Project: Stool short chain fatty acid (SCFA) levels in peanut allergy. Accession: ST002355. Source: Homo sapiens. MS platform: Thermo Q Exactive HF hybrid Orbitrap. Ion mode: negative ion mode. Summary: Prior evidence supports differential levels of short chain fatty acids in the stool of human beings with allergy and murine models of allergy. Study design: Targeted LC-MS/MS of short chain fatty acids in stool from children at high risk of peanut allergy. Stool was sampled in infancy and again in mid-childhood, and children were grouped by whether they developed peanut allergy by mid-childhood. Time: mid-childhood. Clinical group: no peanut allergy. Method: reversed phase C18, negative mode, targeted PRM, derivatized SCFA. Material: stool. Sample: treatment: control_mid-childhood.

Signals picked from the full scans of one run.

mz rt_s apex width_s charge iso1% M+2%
220.9129 603 5.2e3 20 - - -
226.9974 603 3.2e4 3 - - -
340.8244 604 2.1e4 5 - - -
414.1178 604 1.6e4 3 - - -
342.8221 604 1.0e4 5 - - -
484.2214 604 2.2e4 2 1 22 -
235.9910 604 1.5e4 6 - - -
338.8263 604 1.1e4 4 - - -
181.0160 604 1.0e4 4 - - -
222.8860 604 5.7e3 80 - - -
243.0109 604 5.4e3 11 - - -
210.0962 604 2.5e4 5 - - -
182.9213 604 1.4e4 7 - - -
215.0098 604 1.3e4 2 - - -
489.1135 604 1.2e4 3 - - -
276.9228 604 5.5e3 6 - - -
226.9006 604 5.3e3 9 - - -
188.9512 604 2.9e4 3 - - -
217.9281 604 2.8e4 3 - - -
174.9969 604 2.0e4 6 - - -
339.9123 604 9.6e3 8 - - -
376.2018 604 8.6e3 3 - - -
494.1056 604 7.2e3 2 - - -
441.1175 604 5.6e3 2 - - -
258.9365 604 5.6e3 12 - - -
415.8676 604 5.6e3 32 - - -
215.9302 605 2.8e4 3 - - -
438.2158 605 1.1e4 3 - - -
393.0811 605 1.0e4 3 - - -
330.0851 605 3.2e4 3 1 12 -
227.0423 605 1.2e4 3 - - -
341.0956 605 9.2e3 2 - - -
165.0430 606 1.5e4 3 - - -
241.1448 606 5.1e3 15 - - -
226.9974 606 3.3e4 1 - - -
235.8619 606 1.4e4 7 - - -
180.9295 606 9.9e3 7 - - -
188.9512 606 2.7e4 4 - - -
174.9145 606 2.0e4 6 - - -
335.1732 607 3.2e4 3 - - -
361.9554 607 8.3e3 3 - - -
401.1878 607 6.4e3 3 - - -
489.8305 607 6.0e3 22 - - -
290.8740 607 5.4e3 34 - - -
226.9276 607 5.3e3 6 - - -
227.9668 607 5.2e3 11 - - -
264.0566 608 2.9e4 3 - - -
182.9213 608 1.4e4 26 - - -
339.9121 608 9.1e3 3 - - -
327.1642 608 7.0e3 11 - - -
169.0864 608 1.2e4 8 - - -
398.1690 608 1.1e4 2 - - -
226.9974 608 3.3e4 2 - - -
363.8766 608 5.3e3 6 - - -
366.8881 608 5.9e3 28 - - -
415.8674 608 5.5e3 7 - - -
226.9974 609 2.9e4 1 - - -
298.8879 609 5.6e3 39 - - -
165.0551 609 1.3e4 10 - - -
301.0583 610 1.3e4 3 - - -
226.9974 610 2.9e4 1 - - -
166.9261 610 1.4e4 20 - - -
317.1088 610 1.0e4 3 - - -
256.1921 610 5.4e3 2 - - -
156.9869 610 5.2e3 2 - - -
210.9292 611 5.6e3 6 - - -
190.9485 611 6.6e3 3 - - -
423.2876 611 5.9e3 1 - - -
156.8947 611 5.1e3 11 - - -
339.9121 611 1.1e4 2 - - -
171.0195 611 5.5e3 6 - - -
339.9121 612 7.8e3 4 - - -
492.8066 612 5.6e3 8 - - -
343.8942 612 5.3e3 7 - - -
207.9844 613 5.5e3 10 - - -
174.9968 613 1.9e4 10 - - -
235.9908 613 1.4e4 10 - - -
181.0161 613 9.3e3 10 - - -
269.0534 613 7.6e3 3 - - -
322.9048 613 6.3e3 38 - - -
239.0150 613 6.1e3 9 - - -
225.1497 613 5.3e3 10 - - -
222.9837 614 5.7e3 18 - - -
261.9145 614 5.3e3 8 - - -
301.0311 614 5.3e3 9 - - -
205.0869 614 1.2e4 9 - - -
284.9325 614 5.9e3 28 - - -
226.9974 615 3.2e4 5 - - -
420.1576 615 1.8e4 2 - - -
374.1688 615 1.2e4 3 - - -
220.9128 615 6.0e3 11 - - -
423.2876 615 5.7e3 2 - - -
166.0504 615 3.2e4 22 - - -
401.1878 615 2.1e4 3 1 22 -
161.0350 615 1.6e4 3 - - -
202.9608 615 7.2e3 22 - - -
429.1537 615 6.4e3 2 - - -
242.8761 615 5.3e3 20 - - -
211.0975 615 5.1e3 8 - - -
406.1796 616 6.5e3 2 - - -
398.1689 616 1.2e4 3 - - -
371.1499 616 6.8e3 3 - - -
264.1187 616 9.3e3 3 - - -
196.9467 616 7.8e3 23 - - -
411.8556 616 5.8e3 32 - - -
200.9330 616 5.6e3 23 - - -
217.9629 617 1.1e4 3 - - -
318.0928 617 3.0e4 3 - - -
310.1243 617 7.6e3 3 - - -
370.1641 617 1.0e4 3 - - -
174.9143 618 2.0e4 10 - - -
381.0888 618 1.4e4 3 - - -
308.1258 618 1.0e4 3 - - -
207.8779 618 5.4e3 31 - - -
212.0199 618 5.3e3 11 - - -
378.0700 618 7.7e3 3 - - -
256.9210 618 5.8e3 47 - - -
339.9123 618 9.0e3 4 - - -
315.0742 618 1.4e4 3 - - -
323.1156 619 2.8e4 3 1 20 -
386.1115 619 9.8e3 2 - - -
241.1448 619 6.9e3 9 - - -
369.1211 619 6.9e3 3 - - -
460.8579 620 5.2e3 15 - - -
156.8947 620 5.1e3 6 - - -
232.9869 621 5.5e3 31 - - -
362.9417 621 5.3e3 21 - - -
386.1731 621 1.0e4 3 - - -
329.2341 621 8.0e3 3 - - -
411.1876 621 7.4e3 3 - - -
317.8928 621 5.1e3 14 - - -
215.0098 621 1.6e4 1 - - -
305.0898 621 9.2e3 2 - - -
261.9145 621 5.8e3 17 - - -
365.8899 621 5.7e3 3 - - -
415.8675 621 5.6e3 9 - - -
327.2184 621 1.5e4 3 - - -
290.9497 621 5.5e3 14 - - -
288.9150 621 5.4e3 8 - - -
261.1893 622 8.8e3 3 - - -
323.9388 622 6.5e3 12 - - -
215.0513 622 2.6e4 7 1 17 -
267.8872 622 5.3e3 20 - - -
492.8065 623 6.6e3 5 - - -
173.1179 623 1.7e4 6 - - -
174.9154 623 1.4e4 2 - - -
199.1337 623 6.9e3 9 - - -
476.2080 623 9.5e3 2 - - -
339.9125 623 8.8e3 10 - - -
379.0806 624 1.5e4 2 - - -
217.1445 624 9.6e3 8 - - -
226.9974 624 3.2e4 2 - - -
174.9968 624 2.0e4 7 - - -
181.0161 624 9.1e3 8 - - -
183.9128 624 6.6e3 21 - - -
442.0764 624 5.6e3 2 - - -
210.9299 624 5.2e3 9 - - -
226.9277 625 5.4e3 5 - - -
174.9137 626 1.7e4 4 - - -
235.8607 626 1.2e4 4 - - -
196.9466 626 8.2e3 15 - - -
220.9129 626 5.1e3 23 - - -
327.2183 626 1.3e4 3 - - -
242.8750 626 5.8e3 4 - - -
484.2212 627 1.3e4 3 - - -
325.1486 627 8.5e3 8 - - -
397.1170 627 1.2e4 4 - - -
198.9223 627 5.2e3 12 - - -
232.9982 628 5.4e3 30 - - -
415.8674 628 6.2e3 10 - - -
447.1281 628 8.5e3 3 - - -
221.0819 629 7.8e3 6 - - -
329.0898 629 8.0e3 3 - - -
345.1714 629 5.1e3 1 - - -
313.1486 629 1.2e4 3 - - -
326.8551 630 5.2e3 7 - - -
300.9196 630 6.6e3 24 - - -
174.9149 630 1.9e4 4 - - -
235.8625 630 1.2e4 4 - - -
180.9298 630 8.6e3 4 - - -
339.9122 631 9.0e3 6 - - -
444.8920 631 5.6e3 33 - - -
261.1892 632 6.9e3 3 - - -
283.1015 632 1.5e4 5 - - -
242.8757 632 5.8e3 11 - - -
182.9212 632 8.9e3 2 - - -
212.0199 632 5.5e3 16 - - -
401.8831 632 5.2e3 14 - - -
174.9157 633 1.3e4 3 - - -
180.9307 633 6.2e3 5 - - -
347.0574 634 8.1e3 3 - - -
188.9512 634 5.4e3 21 - - -
226.9974 634 3.3e4 5 - - -
174.9966 634 2.0e4 8 - - -
457.1852 634 1.5e4 2 - - -
235.9905 634 1.4e4 8 - - -
181.0159 634 9.6e3 10 - - -
409.1740 635 5.4e3 2 - - -
346.1780 635 2.1e4 3 - - -
339.9120 635 8.9e3 4 - - -
